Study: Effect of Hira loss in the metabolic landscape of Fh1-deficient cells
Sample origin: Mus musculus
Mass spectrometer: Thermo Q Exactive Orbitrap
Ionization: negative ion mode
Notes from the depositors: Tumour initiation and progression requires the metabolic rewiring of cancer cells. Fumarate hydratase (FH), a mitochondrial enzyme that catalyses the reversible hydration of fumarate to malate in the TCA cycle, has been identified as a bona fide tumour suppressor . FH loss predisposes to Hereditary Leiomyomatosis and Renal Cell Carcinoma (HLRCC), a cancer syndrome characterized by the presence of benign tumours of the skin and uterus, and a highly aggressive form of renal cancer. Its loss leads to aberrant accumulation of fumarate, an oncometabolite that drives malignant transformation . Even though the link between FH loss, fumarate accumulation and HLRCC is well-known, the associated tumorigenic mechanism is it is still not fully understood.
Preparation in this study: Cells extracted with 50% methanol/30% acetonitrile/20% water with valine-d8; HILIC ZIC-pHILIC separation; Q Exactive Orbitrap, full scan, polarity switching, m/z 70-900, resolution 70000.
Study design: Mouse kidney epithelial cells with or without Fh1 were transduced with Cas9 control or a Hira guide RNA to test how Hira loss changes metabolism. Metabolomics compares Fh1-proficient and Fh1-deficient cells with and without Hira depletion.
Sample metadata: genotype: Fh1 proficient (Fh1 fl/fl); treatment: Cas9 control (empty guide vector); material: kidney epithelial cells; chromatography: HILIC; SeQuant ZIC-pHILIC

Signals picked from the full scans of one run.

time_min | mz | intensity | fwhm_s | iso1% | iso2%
0.15 | 85.029 | 3.2e5 | 7 | - | -
0.21 | 93.035 | 1.1e6 | 19 | - | -
0.47 | 139.007 | 8.6e5 | 15 | - | -
0.49 | 93.035 | 1.1e6 | 8 | - | -
0.61 | 174.955 | 1.1e5 | 57 | - | -
0.74 | 93.035 | 1.2e6 | 16 | - | -
0.74 | 103.999 | 7.5e5 | 42 | - | -
0.80 | 129.092 | 8.5e5 | 22 | - | -
0.86 | 87.045 | 9.6e5 | 93 | - | -
0.88 | 529.131 | 1.1e5 | 9 | 35 | -
0.88 | 117.929 | 9.4e4 | 71 | - | -
0.90 | 232.925 | 1.9e5 | 54 | - | -
0.90 | 105.936 | 1.8e5 | 48 | - | -
0.96 | 169.850 | 1.1e5 | 61 | - | -
1.00 | 410.113 | 9.2e4 | 14 | - | -
1.02 | 167.054 | 9.9e4 | 14 | - | -
1.02 | 317.082 | 9.8e4 | 11 | - | -
1.06 | 409.109 | 2.8e5 | 14 | - | -
1.06 | 289.088 | 2.6e5 | 11 | 22 | -
1.06 | 80.917 | 1.6e5 | 66 | - | -
1.08 | 139.007 | 1.2e6 | 35 | - | -
1.08 | 472.105 | 1.7e5 | 14 | 32 | -
1.10 | 146.046 | 9.2e4 | 65 | - | -
1.12 | 333.078 | 4.3e5 | 7 | 18 | -
1.12 | 154.948 | 2.8e5 | 58 | - | -
1.12 | 78.919 | 1.5e5 | 66 | - | -
1.14 | 93.035 | 1.1e6 | 36 | - | -
1.14 | 103.999 | 7.2e5 | 20 | - | -
1.14 | 343.064 | 3.1e5 | 55 | - | -
1.14 | 118.051 | 2.4e5 | 60 | - | -
1.14 | 173.958 | 1.7e5 | 59 | 15 | -
1.14 | 125.900 | 1.0e5 | 29 | - | -
1.14 | 107.934 | 9.9e4 | 35 | - | -
1.15 | 252.885 | 1.1e5 | 54 | - | -
1.17 | 136.992 | 3.4e5 | 58 | - | -
1.17 | 254.883 | 1.4e5 | 54 | - | -
1.21 | 419.012 | 8.7e4 | 5 | - | -
1.23 | 795.520 | 8.1e5 | 8 | 53 | -
1.23 | 793.504 | 6.1e5 | 7 | 46 | -
1.23 | 799.551 | 5.8e5 | 9 | 51 | -
1.23 | 817.504 | 4.1e5 | 8 | 52 | -
1.23 | 791.489 | 4.0e5 | 7 | 48 | -
1.23 | 845.534 | 3.4e5 | 6 | 38 | -
1.23 | 843.518 | 3.1e5 | 9 | 72 | -
1.23 | 812.547 | 2.6e5 | 10 | 46 | -
1.23 | 841.504 | 2.5e5 | 7 | 56 | -
1.23 | 717.474 | 2.0e5 | 9 | 70 | -
1.23 | 847.547 | 1.6e5 | 7 | 45 | -
1.23 | 125.900 | 1.2e5 | 13 | - | -
1.23 | 461.161 | 1.2e5 | 26 | - | -
1.25 | 883.536 | 1.1e6 | 8 | 56 | -
1.25 | 797.535 | 1.0e6 | 8 | 46 | -
1.25 | 788.550 | 9.8e5 | 9 | 44 | -
1.25 | 760.516 | 9.1e5 | 9 | 46 | 29
1.25 | 821.534 | 8.7e5 | 7 | 43 | -
1.25 | 861.552 | 8.5e5 | 9 | 55 | -
1.25 | 786.531 | 8.1e5 | 9 | 42 | -
1.25 | 833.520 | 5.6e5 | 9 | 83 | -
1.25 | 769.504 | 4.9e5 | 9 | 54 | -
1.25 | 857.520 | 4.9e5 | 9 | 54 | -
1.25 | 859.536 | 4.7e5 | 8 | 50 | -
1.25 | 835.535 | 4.5e5 | 8 | - | -
1.25 | 836.544 | 4.1e5 | 8 | 47 | 21
1.25 | 535.285 | 4.1e5 | 7 | 37 | -
1.25 | 743.489 | 3.9e5 | 8 | 64 | -
1.25 | 865.505 | 3.8e5 | 7 | 52 | -
1.25 | 810.532 | 3.5e5 | 8 | 45 | -
1.25 | 758.500 | 3.4e5 | 9 | - | -
1.25 | 719.489 | 3.4e5 | 9 | - | -
1.25 | 732.483 | 2.9e5 | 10 | 36 | -
1.25 | 808.514 | 2.3e5 | 9 | - | -
1.25 | 767.489 | 2.2e5 | 7 | 46 | -
1.25 | 784.517 | 2.0e5 | 5 | - | -
1.25 | 869.558 | 2.0e5 | 5 | - | -
1.25 | 867.517 | 2.0e5 | 7 | 66 | -
1.25 | 881.521 | 1.5e5 | 7 | - | -
1.25 | 825.566 | 1.4e5 | 7 | - | -
1.25 | 272.120 | 1.2e5 | 6 | - | -
1.25 | 759.520 | 1.2e5 | 9 | - | -
1.25 | 98.398 | 1.0e5 | 5 | - | -
1.25 | 85.951 | 9.2e4 | 6 | - | -
1.25 | 83.060 | 8.7e4 | 6 | - | -
1.27 | 720.498 | 4.2e5 | 13 | 45 | -
1.27 | 465.290 | 3.0e5 | 8 | 29 | -
1.27 | 421.228 | 2.3e5 | 13 | - | -
1.27 | 489.279 | 1.8e5 | 6 | - | -
1.27 | 807.505 | 1.8e5 | 10 | - | -
1.27 | 806.499 | 1.4e5 | 7 | - | -
1.27 | 739.513 | 1.4e5 | 13 | - | -
1.27 | 425.259 | 1.3e5 | 7 | - | -
1.27 | 469.285 | 1.0e5 | 5 | - | -
1.27 | 280.136 | 1.0e5 | 6 | - | -
1.27 | 696.498 | 9.4e4 | 6 | - | -
1.29 | 655.424 | 1.1e6 | 8 | 43 | 12
1.29 | 433.141 | 5.3e5 | 9 | 34 | -
1.29 | 766.539 | 4.7e5 | 7 | 56 | 19
1.29 | 397.227 | 4.4e5 | 8 | - | -
1.29 | 742.541 | 4.0e5 | 19 | 48 | -
1.29 | 337.206 | 3.9e5 | 8 | - | -
1.29 | 534.491 | 3.0e5 | 12 | 37 | -
1.29 | 365.343 | 2.8e5 | 9 | - | -
1.29 | 441.254 | 2.3e5 | 8 | - | -
1.29 | 736.493 | 1.9e5 | 12 | - | -
1.29 | 479.305 | 9.6e4 | 5 | - | -
1.29 | 850.563 | 9.5e4 | 15 | - | -
1.31 | 309.175 | 1.0e6 | 9 | 15 | -
1.31 | 353.201 | 7.0e5 | 8 | 20 | -
1.31 | 852.577 | 3.3e5 | 15 | 50 | -
1.31 | 840.541 | 2.9e5 | 15 | 55 | -
1.31 | 599.361 | 2.4e5 | 8 | 34 | -
1.31 | 303.234 | 2.3e5 | 12 | - | -
1.31 | 381.232 | 2.1e5 | 8 | - | -
1.31 | 321.211 | 2.1e5 | 8 | - | -
1.31 | 355.286 | 1.6e5 | 7 | - | -
1.31 | 878.593 | 1.3e5 | 16 | - | -
1.31 | 178.842 | 1.2e5 | 16 | - | -
1.31 | 275.169 | 1.1e5 | 5 | - | -
1.31 | 479.286 | 1.0e5 | 6 | - | -
1.31 | 313.079 | 9.0e4 | 8 | - | -
1.31 | 508.475 | 8.9e4 | 5 | - | -
1.33 | 297.154 | 1.0e6 | 8 | 17 | -
1.33 | 844.572 | 9.7e5 | 17 | 45 | -
1.33 | 868.573 | 9.4e5 | 16 | 46 | -
1.33 | 750.547 | 7.6e5 | 19 | 46 | 23
1.33 | 842.557 | 7.4e5 | 16 | 46 | -
1.33 | 816.542 | 6.2e5 | 14 | - | -
1.33 | 327.234 | 5.5e5 | 8 | 26 | -
1.33 | 509.290 | 4.9e5 | 8 | 28 | -
1.33 | 854.593 | 4.5e5 | 16 | 51 | -
1.33 | 866.556 | 3.9e5 | 14 | 60 | -
1.33 | 326.234 | 3.8e5 | 8 | - | -
1.33 | 297.244 | 3.8e5 | 8 | - | -
1.33 | 279.234 | 3.8e5 | 10 | - | -
1.33 | 213.056 | 3.5e5 | 8 | - | -
1.33 | 714.510 | 3.2e5 | 14 | 49 | -
1.33 | 309.281 | 3.0e5 | 9 | - | -
1.33 | 305.249 | 2.7e5 | 9 | - | -
1.33 | 826.561 | 2.6e5 | 15 | 41 | -
1.33 | 802.560 | 2.6e5 | 17 | 46 | -
1.33 | 738.510 | 2.6e5 | 10 | - | -
1.33 | 536.507 | 2.4e5 | 12 | 41 | -
1.33 | 698.559 | 2.3e5 | 12 | 57 | -
1.33 | 435.959 | 2.2e5 | 7 | - | -
1.33 | 740.526 | 1.8e5 | 13 | - | -
1.33 | 79.956 | 1.8e5 | 9 | - | -
1.33 | 307.265 | 1.7e5 | 13 | - | -
1.33 | 267.234 | 1.6e5 | 9 | - | -
1.33 | 176.844 | 1.5e5 | 21 | - | -
1.33 | 814.526 | 1.4e5 | 17 | - | -
1.33 | 688.494 | 1.3e5 | 13 | - | -
1.33 | 409.312 | 1.3e5 | 8 | - | -
1.33 | 485.280 | 1.2e5 | 7 | - | -
1.33 | 339.328 | 1.1e5 | 10 | - | -
1.35 | 764.512 | 1.1e6 | 13 | 34 | -
1.35 | 870.589 | 6.8e5 | 17 | 41 | -
1.35 | 806.556 | 4.4e5 | 17 | 42 | -
1.35 | 828.577 | 3.8e5 | 19 | 45 | -
1.35 | 832.572 | 3.3e5 | 16 | 55 | -
1.35 | 894.589 | 3.2e5 | 10 | 44 | -
1.35 | 804.541 | 3.0e5 | 15 | 41 | -
1.35 | 269.249 | 2.8e5 | 10 | - | -
1.35 | 299.260 | 2.5e5 | 9 | - | -
1.35 | 778.526 | 2.4e5 | 20 | - | -
1.35 | 415.344 | 2.4e5 | 14 | - | -
1.35 | 329.249 | 2.4e5 | 10 | - | -
1.35 | 892.573 | 2.3e5 | 14 | 48 | -
1.35 | 379.156 | 2.2e5 | 8 | - | -
1.35 | 269.132 | 2.1e5 | 7 | - | -
1.35 | 417.360 | 1.9e5 | 13 | - | -
1.35 | 342.229 | 1.7e5 | 8 | - | -
1.35 | 90.954 | 1.7e5 | 17 | - | -
1.35 | 449.137 | 1.7e5 | 14 | - | -
1.35 | 88.063 | 1.6e5 | 16 | - | -
1.35 | 313.239 | 1.5e5 | 10 | - | -
1.35 | 880.608 | 1.4e5 | 21 | - | -
1.35 | 788.513 | 1.4e5 | 12 | - | -
1.35 | 94.068 | 1.3e5 | 15 | - | -
1.35 | 91.178 | 1.3e5 | 19 | - | -
1.35 | 555.274 | 1.3e5 | 6 | - | -
1.35 | 481.259 | 1.2e5 | 5 | - | -
1.35 | 698.515 | 1.1e5 | 9 | - | -
1.35 | 344.245 | 1.1e5 | 8 | - | -
1.35 | 420.146 | 1.0e5 | 7 | - | -
1.37 | 251.097 | 9.2e5 | 6 | 11 | -
1.37 | 277.145 | 9.0e5 | 8 | 18 | -
1.37 | 227.202 | 8.7e5 | 9 | 16 | -
1.37 | 404.151 | 6.1e5 | 15 | 27 | -
1.37 | 241.218 | 3.8e5 | 9 | - | -
1.37 | 271.229 | 3.4e5 | 9 | - | -
1.37 | 280.953 | 1.7e5 | 7 | - | -
1.37 | 716.524 | 1.7e5 | 19 | 56 | -
1.37 | 896.603 | 1.5e5 | 21 | 46 | -
1.37 | 402.135 | 1.5e5 | 10 | - | -
1.37 | 671.468 | 1.5e5 | 16 | - | -
1.37 | 238.073 | 1.3e5 | 8 | - | -
1.37 | 645.452 | 1.3e5 | 16 | - | -
1.37 | 736.532 | 1.3e5 | 16 | - | -
1.37 | 363.161 | 1.2e5 | 7 | - | -
1.37 | 379.217 | 1.1e5 | 5 | - | -
1.37 | 529.130 | 9.5e4 | 6 | - | -
